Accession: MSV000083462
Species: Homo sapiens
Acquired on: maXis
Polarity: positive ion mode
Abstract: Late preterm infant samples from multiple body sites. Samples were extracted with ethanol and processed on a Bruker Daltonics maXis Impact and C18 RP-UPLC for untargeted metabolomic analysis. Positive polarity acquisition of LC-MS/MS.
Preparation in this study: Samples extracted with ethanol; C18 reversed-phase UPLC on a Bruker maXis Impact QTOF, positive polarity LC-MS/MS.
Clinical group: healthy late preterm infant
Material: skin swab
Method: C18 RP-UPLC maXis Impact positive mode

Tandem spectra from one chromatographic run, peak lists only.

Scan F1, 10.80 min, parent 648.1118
232.1156=45;337.1062=402
338.1061=85;505.3347=53
621.4148=35;648.1093=999

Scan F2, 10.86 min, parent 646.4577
117.0904=359;155.0796=186
157.1044=232;174.0756=307
186.1244=256;203.0991=230
322.2059=157;337.1105=999
351.2229=291;371.2434=242
380.2491=371;389.2565=206
400.2662=166;400.7675=163
409.2686=486;438.2893=420
438.7889=337;447.2967=295
467.3082=440;467.8107=222
505.3351=622;525.3443=163
563.3799=519;583.3976=244
621.4210=359

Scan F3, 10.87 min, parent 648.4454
117.0917=21;174.0734=25
175.1373=12;186.1243=11
204.0923=11;313.2004=13
337.1068=199;338.1082=19
342.2219=14;351.2296=16
365.1458=18;371.2464=19
380.2457=19;380.7396=9
389.2554=25;409.2649=13
409.7733=10;438.2925=41
438.7938=13;447.2962=27
467.8133=19;503.3145=11
505.3383=40;525.3492=16
563.3791=20;621.4191=21
648.4448=999

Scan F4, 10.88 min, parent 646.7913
117.0934=121;155.0800=97
157.1212=101;174.0701=123
175.1351=129;203.0952=95
232.1181=227;247.0485=94
261.1386=190;337.1081=999
351.2319=133;371.2438=121
380.2493=241;381.2493=106
389.2520=232;409.2686=216
409.7784=120;438.2907=143
438.7794=102;447.2968=224
467.3121=140;467.8115=191
496.3363=150;496.8383=136
505.3376=313;525.3505=152
563.3752=297;621.4200=283

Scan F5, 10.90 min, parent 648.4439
117.0919=25;174.0720=15
175.1371=16;233.1152=13
244.1708=10;261.1405=11
331.2085=14;337.1056=164
338.1121=24;351.2285=18
380.2474=26;380.7464=13
389.2502=32;409.2689=36
409.7657=17;429.2827=10
438.2896=38;438.7924=19
447.2934=26;467.3073=22
467.8126=12;496.3238=15
505.3326=24;525.3455=16
526.3611=11;563.3814=32
621.4230=27;648.4442=999

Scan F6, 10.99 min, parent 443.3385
179.0650=52;333.1115=49
399.2361=48;443.3356=999

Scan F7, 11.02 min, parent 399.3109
115.9654=133;133.9740=60
247.9303=59;396.4103=53
399.3091=999

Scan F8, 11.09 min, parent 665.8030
117.0877=301;175.1355=406
186.1238=525;203.0990=288
261.1400=400;302.2166=315
331.2102=261;351.2223=349
371.2437=301;380.2519=417
389.2539=647;409.2647=701
409.7698=454;438.2922=626
438.7862=261;447.2978=999
467.3052=430;467.8127=508
496.3337=610;505.3238=322
563.3810=799;621.4164=518
622.4211=261;662.4687=295
663.4526=311

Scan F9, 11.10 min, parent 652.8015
81.0336=46;87.0436=75
108.0858=136;115.0755=44
117.0900=51;137.1060=54
157.1252=92;166.1283=103
175.1322=124;233.1740=43
291.2195=43;331.2103=45
337.1044=999;338.1129=260
447.2866=44;649.1238=108

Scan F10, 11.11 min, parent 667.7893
99.0812=10;117.0924=30
174.0734=16;175.1296=10
186.1247=17;215.1460=10
313.1954=20;342.2162=10
351.2280=16;380.2473=25
380.7493=13;389.2538=19
409.2726=24;429.2817=17
438.2882=28;445.2822=13
447.2956=31;467.3048=25
467.8133=20;496.3236=22
505.3373=28;525.3473=14
545.3612=11;563.3787=41
621.4191=37;622.4235=11
667.7897=999

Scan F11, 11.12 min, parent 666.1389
117.0915=389;157.1038=456
174.0737=318;186.1194=280
273.1879=292;313.1964=430
351.2253=331;371.2386=276
380.2481=668;389.2539=569
390.2561=344;409.2741=899
410.2644=280;438.2867=999
438.7911=752;447.2940=867
467.3109=761;467.8134=565
468.3175=318;496.3286=841
496.8305=260;505.3387=578
506.3333=292;525.3554=578
563.3815=687;564.3968=321
603.4095=260;621.4214=960

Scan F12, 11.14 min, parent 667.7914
117.0923=24;157.1052=14
157.1225=12;174.0753=17
175.1325=25;233.1751=15
313.2002=17;351.2246=20
371.2454=18;380.2436=24
389.2505=24;390.2523=14
409.2684=42;438.2906=40
447.2964=46;448.3038=12
467.3103=41;467.8125=27
496.3362=12;496.8318=14
505.3347=42;516.3484=13
563.3759=25;564.3830=12
583.3990=28;621.4195=26
622.4190=12;667.7902=999

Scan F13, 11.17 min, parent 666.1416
117.0925=597;175.1353=410
186.1241=609;203.0955=390
233.1731=450;261.1359=388
313.2027=509;342.2168=348
351.2201=348;371.2415=406
380.2491=689;389.2513=999
409.2701=595;409.7690=457
438.2863=480;438.7963=448
447.2924=505;448.3063=429
467.3098=886;467.8134=400
496.3318=693;505.3339=867
506.3386=385;525.3529=725
554.3737=348;563.3833=804
621.4198=878;663.4520=314

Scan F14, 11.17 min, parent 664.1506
99.0806=260;117.0926=260
175.1329=251;186.1241=510
232.1150=288;233.1769=307
313.1964=217;331.2127=290
351.2256=267;371.2370=321
380.2472=806;380.7528=444
389.2538=701;409.2678=846
409.7645=282;438.2921=660
438.7924=657;447.2949=999
466.3034=225;467.3102=741
467.8105=484;496.3313=382
496.8482=260;505.3341=659
525.3444=217;525.8549=278
563.3732=429;621.4215=467

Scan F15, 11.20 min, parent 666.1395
117.0913=340;174.0742=450
175.1332=485;186.1235=331
233.1807=244;313.2016=261
322.2052=363;331.2104=322
351.2242=340;380.2517=307
380.7517=422;389.2520=396
400.2625=218;409.2624=656
438.2889=941;438.7874=290
447.2949=999;467.3136=303
467.8101=385;481.2242=204
496.3300=500;505.3382=390
525.3488=361;525.8593=275
554.3741=248;554.8815=235
563.3826=431;621.4202=586

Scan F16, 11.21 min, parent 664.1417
117.0933=391;157.1035=496
174.0731=325;186.1271=441
233.1757=441;313.2007=516
331.2104=517;371.2418=260
380.2454=732;380.7533=265
389.2495=731;409.2665=792
437.7834=286;438.2919=795
438.7929=453;447.2917=999
467.3091=963;467.8120=676
487.3186=263;496.3313=534
496.8347=280;505.3376=621
525.3555=268;554.3781=419
554.8724=304;563.3774=479
583.8932=294;621.4252=456

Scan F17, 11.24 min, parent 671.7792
174.0733=60;249.0531=29
268.8738=52;286.8869=74
288.8816=30;506.3535=33
563.3805=35;667.7905=215
668.1232=999;668.4610=779
668.7941=360;669.1271=118
669.4418=55;669.9437=33

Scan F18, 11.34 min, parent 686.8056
175.0705=33;215.1414=28
233.1755=28;322.2043=53
337.1106=67;389.2549=94
409.2699=60;409.7731=28
438.2903=72;438.7899=33
447.2972=70;467.3138=74
467.8087=45;468.3068=31
496.3329=47;505.3369=54
506.3424=52;525.3452=30
545.3693=34;554.3654=27
563.3759=61;679.4621=61
686.8016=999

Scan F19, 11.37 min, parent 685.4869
108.0891=353;117.0931=320
255.1530=360;313.1965=579
332.2125=259;337.1048=380
351.2295=673;380.7466=333
389.2489=629;409.2701=511
429.2808=262;438.2885=750
438.7852=282;445.2867=293
447.2978=757;467.3094=535
467.8109=447;496.3277=686
496.8362=636;505.3350=784
525.3476=474;554.3690=266
563.3844=464;621.4145=383
622.4212=313;670.9684=272
679.4606=999;680.4667=256

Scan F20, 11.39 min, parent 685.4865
87.0464=303;117.0918=574
175.1341=274;186.1285=485
313.1990=374;322.1998=342
331.2231=248;337.1065=582
351.2335=425;351.7213=288
380.2496=445;389.2493=542
400.2632=334;409.2681=819
438.2904=999;447.2930=494
467.3142=699;467.8120=631
496.3280=488;496.8237=417
497.3485=268;505.3312=448
524.3459=280;525.3513=548
525.8612=311;563.3788=802
621.4219=785;679.4590=665

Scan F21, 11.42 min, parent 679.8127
117.0918=144;175.1327=180
215.1492=55;255.1565=57
313.1963=63;337.1092=515
338.1042=95;350.2220=54
351.2287=72;365.1370=999
366.1397=331;380.2449=120
389.2499=159;390.2545=75
409.2696=181;409.7706=56
429.2893=57;438.2892=223
447.2958=185;467.3075=218
467.8114=144;496.3282=172
496.8354=61;505.3279=90
525.3585=124;563.3815=80
621.4208=152;677.4113=72

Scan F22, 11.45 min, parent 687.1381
117.0906=21;175.1339=16
186.1254=14;244.1646=13
313.1983=20;351.2246=20
371.2444=23;380.2498=40
389.2493=27;390.2551=14
409.2701=55;438.2878=41
447.2912=39;467.3096=45
467.8155=18;496.3302=40
496.8347=27;505.3356=46
525.3519=17;525.8489=15
554.3735=21;563.3813=28
564.3852=20;621.4157=29
622.4279=16;679.4667=32
680.4659=14;687.1370=999

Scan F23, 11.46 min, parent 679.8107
117.0901=180;157.1037=101
175.1325=105;233.1757=100
313.2000=101;337.1031=431
338.1093=107;365.1371=999
366.1442=250;371.2411=97
380.2456=150;389.2513=149
409.2668=175;409.7681=103
438.2900=285;438.7907=99
447.2906=292;467.3111=205
467.8155=114;496.3322=185
496.8310=91;505.3391=120
525.3531=110;525.8596=147
554.3735=96;563.3792=147
621.4271=135;677.4108=170

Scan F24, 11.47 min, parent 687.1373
117.0910=26;157.1030=17
175.1338=19;186.1231=26
313.1983=24;331.2141=18
351.2262=21;380.2461=35
380.7502=18;389.2502=46
409.2721=35;409.7699=24
438.2876=39;438.7863=21
447.2945=36;467.3111=35
467.8128=22;496.3308=27
496.8314=23;505.3375=41
525.3495=22;554.3816=24
563.3782=27;621.4194=33
622.4369=16;679.4675=36
680.4692=16;687.1373=999

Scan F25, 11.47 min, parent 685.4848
157.1047=291;186.1246=456
215.1429=356;313.2008=386
371.2422=260;380.2514=963
380.7486=378;389.2557=667
409.2709=864;409.7669=373
438.2916=999;438.7906=339
447.2924=871;448.2995=393
467.3094=745;467.8136=318
496.3272=880;496.8316=466
505.3357=696;525.3500=732
554.3696=301;554.8714=272
563.3836=570;583.3940=272
621.4160=822;622.4219=281
679.4622=689;680.4695=386

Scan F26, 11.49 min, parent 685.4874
115.0749=278;117.0919=301
313.2002=312;342.2204=286
351.2250=344;371.2441=385
380.2384=483;380.7524=291
389.2499=799;409.2706=999
409.7774=428;438.2851=826
438.7910=348;447.2949=949
467.3126=650;467.8113=511
496.3293=962;496.8291=432
505.3361=724;525.3502=443
525.8517=369;563.3803=482
583.3983=327;612.4172=275
621.4185=791;622.4124=319
679.4596=690;680.4660=271

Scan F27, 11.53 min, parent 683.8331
117.0910=537;157.1041=325
175.1322=397;186.1244=299
313.2013=317;331.2135=309
337.1034=314;351.2238=445
366.1434=457;380.2414=502
380.7484=425;389.2531=630
409.2709=999;409.7675=400
438.2882=894;438.7938=539
447.2986=704;448.2909=319
467.3116=719;467.8088=365
496.3332=836;496.8347=304
505.3358=727;525.3487=332
563.3807=540;621.4195=550
622.4119=300;679.4626=562

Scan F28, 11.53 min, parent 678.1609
117.0897=75;157.1011=50
175.1340=109;215.1496=54
331.2163=58;337.1064=519
338.1101=61;342.2227=100
351.2252=69;365.1372=999
366.1441=206;380.2430=115
389.2529=78;409.2687=171
409.7683=81;438.2910=90
438.7872=61;447.2930=95
467.3050=141;467.8118=63
496.3332=87;496.8307=77
505.3416=73;525.3509=94
554.3779=74;563.3721=71
603.4039=63;621.4202=106

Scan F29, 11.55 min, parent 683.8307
117.0920=455;175.1328=437
313.2015=370;337.1057=368
351.2257=350;365.1369=503
366.1432=476;380.2459=775
380.7463=474;389.2498=618
409.2671=720;409.7671=453
438.2875=988;438.7923=837
447.2951=999;448.2978=376
467.3075=981;467.8183=584
496.3297=487;496.8305=363
505.3398=939;554.3696=345
563.3817=546;583.3957=325
621.4152=670;622.4211=318
679.4624=886;680.4572=406

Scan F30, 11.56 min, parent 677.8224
117.0909=115;186.1261=77
288.8784=53;322.2057=74
331.2173=78;337.1039=555
338.1056=119;342.2258=55
365.1369=999;366.1384=250
371.2420=71;380.2426=111
380.7450=66;389.2521=98
409.2693=171;409.7741=111
438.2892=168;438.7890=70
447.2957=180;448.2768=61
467.3139=197;467.8098=74
496.3249=125;525.3557=117
554.3716=98;563.3745=84
583.3995=69;621.4326=65

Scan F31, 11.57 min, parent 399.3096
115.9631=105;116.9724=78
117.9593=66;397.2866=47
399.3085=999

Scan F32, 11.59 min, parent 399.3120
115.9662=106;117.9616=84
133.9758=107;397.2935=67
399.3122=999

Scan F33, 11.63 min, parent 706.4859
117.0938=53;157.1034=55
351.2258=66;365.1373=866
366.1393=129;389.2497=47
409.2657=77;438.2859=61
447.2924=91;467.3085=54
525.3511=58;554.3687=77
554.8850=48;563.3828=61
583.4097=52;621.4227=76
679.4719=52;706.4835=999

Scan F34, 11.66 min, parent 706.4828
117.0941=23;203.0909=23
351.2227=22;365.1374=330
366.1444=59;371.2444=24
380.2426=37;389.2554=50
409.2678=62;438.2879=53
447.3020=41;467.3155=45
496.3321=31;496.8343=34
554.8787=28;563.3765=32
583.3953=23;621.4201=30
706.4841=999

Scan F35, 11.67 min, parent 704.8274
99.0820=111;273.1846=91
342.2261=90;365.1398=999
366.1337=129;379.2445=83
389.2487=164;409.2662=233
438.2866=213;447.2986=105
448.3028=79;467.3065=165
495.3264=76;496.3254=178
496.8374=88;505.3372=139
525.8524=114;554.3693=89
563.3760=115;583.3952=103
621.4191=210;679.4645=138

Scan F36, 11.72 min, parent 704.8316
99.0814=117;117.0918=176
157.1064=174;186.1258=122
244.1652=119;313.2003=116
351.2261=159;365.1375=999
366.1390=119;380.2448=246
380.7539=155;389.2535=364
409.2644=234;438.2864=166
438.7938=132;447.2975=303
467.3148=230;467.8113=278
496.3331=258;503.3229=114
505.3368=180;525.3460=219
525.8514=108;554.8808=133
563.3675=240;603.4203=120
621.4217=299;679.4608=335

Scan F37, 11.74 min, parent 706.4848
117.0917=19;175.1348=39
186.1240=29;215.1451=19
233.1773=19;313.1989=19
365.1378=117;366.1368=30
371.2397=18;380.2448=34
389.2514=47;400.2646=27
409.2664=38;438.2851=48
438.7869=21;447.2928=36
467.3070=52;467.8124=19
496.3264=50;496.8354=23
505.3373=29;525.3534=31
554.3761=24;563.3839=51
612.9229=18;621.4266=42
679.4627=44;706.4849=999

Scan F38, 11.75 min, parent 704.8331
99.0833=127;117.0908=272
157.1089=156;175.1327=133
186.1224=163;273.1896=173
331.2112=133;365.1380=999
366.1434=162;371.2391=127
380.2451=290;389.2520=307
409.2694=304;429.2814=125
438.2847=225;447.2970=405
467.3117=552;467.8071=222
496.3310=412;496.8270=125
505.3419=274;545.3677=124
554.3715=187;554.8851=152
563.3770=238;583.3935=122
621.4214=247;679.4747=264

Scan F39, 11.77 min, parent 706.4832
117.0914=32;157.1028=18
175.1306=22;186.1235=26
313.1956=25;351.2239=18
351.7271=17;365.1374=130
366.1422=30;380.2444=29
380.7470=18;389.2549=44
409.2674=52;409.7673=22
438.2906=46;438.7936=20
447.2921=24;467.3104=53
467.8098=27;496.3306=57
505.3326=46;525.3508=41
563.3715=30;583.8950=19
621.4199=25;679.4600=31
680.4660=17;706.4839=999

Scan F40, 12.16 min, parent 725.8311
99.0828=9;117.0914=12
273.1817=9;371.2408=8
409.2709=13;409.7708=14
438.2849=10;438.7994=9
447.2927=9;467.3027=21
496.3339=12;505.3440=11
563.3834=10;621.4312=9
679.4604=9;724.2455=14
725.8298=999

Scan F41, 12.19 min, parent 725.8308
158.9663=51;226.9499=59
249.9201=28;252.8791=58
320.8645=111;380.2484=29
388.8470=30;456.8455=34
706.1407=31;725.8278=999

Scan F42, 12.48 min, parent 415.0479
105.0354=165;106.0331=24
149.0601=999;150.0612=54
150.9845=101;168.9927=59
177.0017=50;194.9737=34
195.0087=57;212.9844=139
220.9892=39;226.8901=23
230.9933=61;237.0057=21
238.9995=149;265.0177=40
283.0275=247;284.0301=25
